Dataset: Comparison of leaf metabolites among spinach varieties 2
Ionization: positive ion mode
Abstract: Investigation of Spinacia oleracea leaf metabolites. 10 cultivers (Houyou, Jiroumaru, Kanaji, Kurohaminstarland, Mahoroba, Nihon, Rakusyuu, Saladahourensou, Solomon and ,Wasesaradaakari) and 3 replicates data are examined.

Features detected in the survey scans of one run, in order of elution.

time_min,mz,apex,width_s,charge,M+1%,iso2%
20.41,1382.009,2.7e4,28,-,-,-
20.41,502.572,2.5e4,23,-,-,-
20.41,460.692,2.3e4,34,-,-,-
20.41,1097.703,1.4e4,14,-,-,-
20.41,325.195,1.3e4,12,-,-,-
20.44,394.881,3.0e4,8,-,-,-
20.44,921.367,2.4e4,30,-,-,-
20.44,368.558,2.2e4,16,-,-,-
20.44,345.523,1.3e4,20,-,-,-
20.44,405.458,1.1e4,97,-,-,-
20.48,425.259,2.2e4,34,-,-,-
20.51,475.182,2.1e4,8,-,-,-
20.51,611.277,1.0e4,20,-,-,-
20.54,359.737,1.6e4,12,-,-,-
20.54,551.352,1.2e4,55,-,-,-
20.58,460.697,2.4e4,22,-,-,-
20.58,378.030,1.1e4,12,-,-,-
20.61,614.263,3.7e4,6,-,-,-
20.61,541.281,3.1e4,39,-,-,-
20.61,552.839,3.1e4,28,-,-,-
20.61,789.760,2.9e4,12,-,-,-
20.61,394.889,2.4e4,10,-,-,-
20.61,425.265,2.0e4,20,-,-,-
20.61,460.703,1.8e4,16,-,-,-
20.64,569.321,3.6e4,8,-,-,-
20.64,1123.675,2.0e4,47,-,-,-
20.67,691.019,3.7e4,13,-,-,-
20.67,460.686,2.4e4,10,-,-,-
20.67,179.869,1.3e4,60,-,-,-
20.67,154.173,1.3e4,81,-,-,-
20.67,381.036,1.3e4,71,-,-,-
20.71,691.002,2.9e4,6,-,-,-
20.71,642.240,2.5e4,8,1,44,-
20.71,539.607,1.8e4,37,-,-,-
20.71,502.555,1.7e4,12,-,-,-
20.71,610.212,1.1e4,39,-,-,-
20.71,425.224,1.0e4,10,-,-,-
20.74,423.213,1.6e4,8,-,-,-
20.74,541.616,1.2e4,41,-,-,-
20.77,552.796,3.1e4,13,-,-,-
